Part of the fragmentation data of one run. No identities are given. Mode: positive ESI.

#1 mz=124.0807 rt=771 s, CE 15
<96.590, 61> <98.064, 100> <109.068, 100>
<110.224, 65>

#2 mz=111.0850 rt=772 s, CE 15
<83.930, 35> <95.054, 44> <98.955, 100>
<99.942, 39>

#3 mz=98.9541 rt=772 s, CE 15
<53.961, 40> <56.019, 33> <56.055, 21>
<56.084, 53> <58.891, 41> <60.903, 21>
<62.062, 24> <66.043, 31> <71.917, 81>
<78.991, 37> <81.004, 42> <85.886, 59>
<85.963, 86> <86.120, 27> <87.862, 32>
<88.994, 50> <90.917, 51> <94.087, 46>
<95.000, 42> <95.034, 23> <95.959, 100>
<96.019, 32>

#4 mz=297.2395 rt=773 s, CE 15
<105.975, 19> <134.099, 38> <140.865, 16>
<145.010, 19> <154.115, 33> <158.098, 13>
<158.183, 17> <162.094, 12> <173.036, 22>
<176.858, 19> <195.025, 18> <204.993, 21>
<214.041, 14> <216.129, 12> <219.011, 21>
<223.022, 63> <223.180, 12> <226.161, 16>
<281.062, 31> <282.060, 24> <283.037, 20>
<297.240, 100>

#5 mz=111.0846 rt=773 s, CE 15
<83.008, 21> <86.933, 13> <98.956, 16>
<111.084, 100>

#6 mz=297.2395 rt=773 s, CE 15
<98.053, 38> <114.971, 19> <115.958, 27>
<131.080, 27> <139.981, 20> <140.996, 23>
<154.986, 29> <158.997, 33> <166.072, 27>
<171.062, 26> <171.075, 43> <185.106, 30>
<201.109, 21> <202.074, 27> <215.968, 27>
<231.268, 25> <233.963, 25> <234.975, 20>
<281.044, 28> <283.230, 25> <284.993, 25>
<297.239, 100>

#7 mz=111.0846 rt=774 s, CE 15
<84.927, 38> <97.947, 20> <111.086, 100>

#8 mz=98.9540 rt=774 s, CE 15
<52.032, 29> <53.017, 37> <54.086, 26>
<55.944, 23> <61.036, 23> <64.034, 53>
<65.032, 28> <66.005, 35> <68.915, 26>
<70.888, 37> <70.894, 46> <71.941, 28>
<72.988, 27> <73.069, 22> <82.930, 32>
<83.904, 42> <85.893, 22> <86.893, 30>
<87.997, 100> <92.051, 23> <93.960, 40>
<95.105, 57>

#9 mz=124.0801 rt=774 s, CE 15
<79.929, 27> <109.071, 100> <114.966, 26>
<121.016, 26> <124.079, 86>

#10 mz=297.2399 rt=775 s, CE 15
<91.047, 24> <109.091, 19> <121.033, 16>
<125.883, 19> <133.096, 27> <135.087, 21>
<136.109, 19> <139.045, 21> <146.992, 19>
<153.864, 19> <157.091, 18> <159.059, 32>
<169.868, 27> <179.083, 21> <181.106, 18>
<208.028, 18> <212.098, 28> <214.818, 19>
<224.029, 16> <240.231, 18> <281.057, 44>
<297.238, 100>

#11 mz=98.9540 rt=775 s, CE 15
<62.680, 100>

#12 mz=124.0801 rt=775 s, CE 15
<82.306, 63> <85.067, 100> <124.082, 50>

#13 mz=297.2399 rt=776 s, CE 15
<79.048, 34> <128.864, 22> <134.026, 14>
<136.066, 10> <139.990, 11> <140.905, 21>
<146.062, 14> <169.871, 16> <172.095, 17>
<173.872, 13> <174.070, 15> <183.027, 10>
<196.030, 11> <209.094, 11> <225.033, 12>
<226.041, 16> <239.108, 24> <256.081, 14>
<267.079, 13> <273.055, 20> <281.064, 17>
<297.240, 100>

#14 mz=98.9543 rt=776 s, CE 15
<53.943, 34> <58.004, 52> <60.023, 100>
<70.057, 39> <71.933, 65> <71.978, 78>
<73.901, 28> <74.948, 23> <77.938, 77>
<78.991, 25> <82.912, 30> <83.082, 23>
<83.915, 71> <84.008, 29> <84.120, 41>
<84.945, 38> <86.995, 24> <87.996, 66>
<89.902, 35> <94.046, 99> <96.927, 77>
<97.038, 42>

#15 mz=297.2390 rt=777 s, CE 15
<117.063, 41> <121.092, 52> <140.974, 35>
<142.960, 32> <146.066, 34> <157.978, 34>
<161.076, 35> <168.054, 33> <174.075, 38>
<178.069, 48> <185.100, 39> <216.118, 40>
<219.007, 38> <221.957, 62> <226.098, 54>
<228.091, 34> <229.077, 37> <242.004, 49>
<248.987, 46> <253.070, 55> <284.255, 39>
<297.240, 100>

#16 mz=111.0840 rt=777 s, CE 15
<98.951, 37> <100.951, 15> <111.082, 17>
<111.087, 100>

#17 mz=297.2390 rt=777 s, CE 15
<72.952, 21> <138.121, 48> <142.980, 36>
<151.063, 33> <164.987, 17> <167.012, 24>
<172.003, 50> <175.132, 18> <178.963, 17>
<181.095, 26> <195.040, 20> <207.029, 22>
<209.132, 33> <214.110, 33> <215.883, 18>
<216.027, 19> <248.948, 25> <254.060, 17>
<259.157, 20> <281.050, 55> <285.943, 33>
<297.235, 100>

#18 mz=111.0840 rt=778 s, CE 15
<97.948, 100> <98.954, 81> <99.940, 60>
<111.087, 70>

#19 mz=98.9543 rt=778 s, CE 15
<53.981, 51> <53.989, 37> <59.044, 95>
<61.925, 51> <67.970, 54> <72.935, 41>
<75.104, 100> <78.991, 73> <87.995, 83>
<89.120, 61> <96.034, 41>

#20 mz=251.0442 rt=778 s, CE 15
<89.033, 16> <110.063, 14> <120.076, 9>
<152.053, 10> <152.058, 16> <153.062, 24>
<154.067, 7> <158.101, 7> <161.091, 7>
<167.079, 6> <175.009, 7> <175.017, 10>
<192.082, 15> <194.097, 6> <209.008, 8>
<209.028, 11> <214.091, 6> <215.020, 33>
<221.055, 9> <222.089, 14> <233.036, 8>
<251.044, 100>

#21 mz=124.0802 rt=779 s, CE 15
<95.055, 19> <108.046, 28> <109.034, 16>
<124.079, 100>

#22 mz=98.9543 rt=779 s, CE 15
<99.058, 100>

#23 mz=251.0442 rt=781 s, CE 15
<95.932, 20> <115.956, 32> <131.080, 21>
<137.947, 100> <140.861, 34> <142.033, 62>
<145.063, 21> <151.117, 45> <157.097, 39>
<165.066, 66> <165.082, 41> <176.115, 43>
<177.086, 64> <178.043, 39> <190.993, 32>
<195.060, 20> <197.104, 20> <211.098, 47>
<213.016, 35> <215.023, 34> <235.093, 21>
<238.804, 47>

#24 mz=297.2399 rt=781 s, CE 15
<97.984, 35> <117.956, 32> <121.094, 82>
<131.081, 61> <142.046, 76> <145.098, 39>
<146.066, 62> <169.854, 48> <175.858, 42>
<180.862, 51> <196.026, 46> <205.187, 39>
<209.822, 43> <217.115, 32> <233.192, 43>
<250.990, 43> <252.017, 33> <281.047, 71>
<282.071, 39> <284.068, 46> <290.700, 53>
<297.237, 100>

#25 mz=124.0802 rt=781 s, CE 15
<124.079, 100>

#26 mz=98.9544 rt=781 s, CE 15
<50.920, 36> <51.018, 42> <52.074, 30>
<57.929, 26> <58.060, 49> <59.912, 81>
<64.908, 46> <66.969, 30> <67.997, 26>
<69.929, 31> <73.923, 36> <78.993, 31>
<80.897, 26> <80.916, 30> <84.901, 24>
<87.970, 35> <88.995, 100> <94.921, 30>
<95.933, 37> <96.105, 27> <96.123, 26>
<96.983, 24>

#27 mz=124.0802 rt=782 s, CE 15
<75.014, 29> <82.589, 29> <98.954, 85>
<124.080, 100>

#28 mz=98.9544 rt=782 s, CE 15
<98.066, 100>

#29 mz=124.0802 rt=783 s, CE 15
<107.052, 31> <110.065, 100> <111.086, 71>
<124.081, 56>

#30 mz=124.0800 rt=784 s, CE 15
<68.902, 33> <84.108, 43> <97.068, 100>

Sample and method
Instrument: Waters SYNAPT G2-S
